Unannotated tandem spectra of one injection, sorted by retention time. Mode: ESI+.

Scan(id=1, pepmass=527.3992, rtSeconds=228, data=[(85.1027, 4), (89.0587, 35), (89.0641, 8), (133.0874, 52), (133.1040, 10), (134.0881, 20), (177.1112, 63), (195.0389, 21), (217.0163, 19), (265.1613, 29), (327.2059, 99), (328.2020, 47), (384.2373, 26), (385.3626, 26), (467.2261, 71), (467.3054, 19), (510.4013, 50), (518.8873, 100)])

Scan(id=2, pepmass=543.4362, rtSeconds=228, data=[(59.0626, 49), (100.1155, 20), (184.9858, 33), (195.0340, 37), (217.0139, 20), (226.0125, 14), (237.0782, 14), (349.2440, 28), (349.3377, 6), (367.2607, 12), (381.3116, 26), (437.2468, 25), (481.2438, 26), (483.2305, 26), (483.2984, 79), (483.3272, 42), (508.3351, 71), (543.4308, 100)])

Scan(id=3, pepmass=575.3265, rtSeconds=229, data=[(116.9694, 3), (195.0314, 6), (217.0179, 100), (232.9786, 3), (381.2380, 3), (381.2719, 2), (381.2835, 4), (381.3019, 19), (381.3368, 5), (515.2379, 7), (557.3870, 4), (575.3212, 50)])

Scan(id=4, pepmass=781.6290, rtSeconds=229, data=[(381.2964, 100), (781.6257, 15)])

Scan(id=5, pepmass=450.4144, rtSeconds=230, data=[(59.0624, 8), (89.0611, 9), (116.9675, 16), (133.0857, 10), (134.9829, 5), (151.0952, 22), (195.0362, 98), (195.1145, 2), (256.3009, 30), (285.2735, 6), (341.0556, 4), (347.3156, 100), (363.2684, 3), (390.2343, 7), (432.0150, 3), (432.3882, 3), (433.3872, 19), (450.4093, 26)])

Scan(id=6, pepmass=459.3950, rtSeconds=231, data=[(59.0634, 95), (69.0471, 3), (107.0834, 6), (135.1175, 2), (188.1472, 3), (201.1620, 4), (256.9748, 6), (270.2378, 5), (338.9689, 20), (342.2893, 7), (346.1686, 6), (399.0175, 4), (403.2221, 8), (403.2296, 11), (418.1862, 6), (424.3651, 6), (459.3948, 100)])

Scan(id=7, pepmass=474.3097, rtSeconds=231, data=[(195.0367, 7), (289.0984, 5), (341.3047, 4), (345.1592, 22), (362.1813, 2), (401.2240, 93), (401.3378, 5), (439.3396, 4), (457.2856, 100), (474.3142, 16)])

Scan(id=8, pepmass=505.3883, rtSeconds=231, data=[(59.0637, 11), (89.0636, 10), (99.1164, 2), (116.9677, 6), (133.0881, 10), (177.1090, 18), (193.0435, 15), (195.0363, 18), (281.0476, 4), (311.1472, 4), (311.2393, 10), (340.9394, 6), (445.2585, 20), (488.3566, 5), (496.8781, 38), (503.3043, 7), (505.3921, 100)])

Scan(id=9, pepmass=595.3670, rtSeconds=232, data=[(116.9677, 8), (195.0356, 100), (289.0705, 2), (358.3659, 2), (359.3624, 3), (401.1957, 41), (474.9543, 2), (488.0510, 3), (491.2709, 6), (499.3275, 4), (553.2277, 3)])

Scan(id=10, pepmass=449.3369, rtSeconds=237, data=[(59.0624, 89), (114.0878, 5), (116.9677, 14), (195.0422, 7), (197.0427, 5), (255.0024, 24), (388.9620, 10), (389.2510, 7), (389.3365, 3), (419.7359, 4), (431.0255, 14), (449.3366, 100)])

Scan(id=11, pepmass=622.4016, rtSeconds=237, data=[(59.0634, 2), (100.1123, 12), (184.0720, 100), (195.0350, 5), (270.3127, 8), (325.9081, 4), (428.0157, 13), (517.2632, 7), (562.2559, 3), (562.3290, 5)])

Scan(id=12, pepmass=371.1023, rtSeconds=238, data=[(59.0616, 12), (116.9679, 50), (118.9811, 3), (134.9758, 5), (184.8579, 6), (192.8990, 3), (195.0360, 100), (252.9583, 3), (266.9982, 9), (268.2627, 3), (268.9514, 8), (294.9958, 3), (310.9956, 14), (311.3044, 4), (329.0052, 26), (353.0392, 11), (355.0692, 12), (371.1038, 6)])

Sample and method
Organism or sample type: Homo sapiens
Strain: HepG2
Method: positive mode QTOF
Material: cultured liver cells
Project: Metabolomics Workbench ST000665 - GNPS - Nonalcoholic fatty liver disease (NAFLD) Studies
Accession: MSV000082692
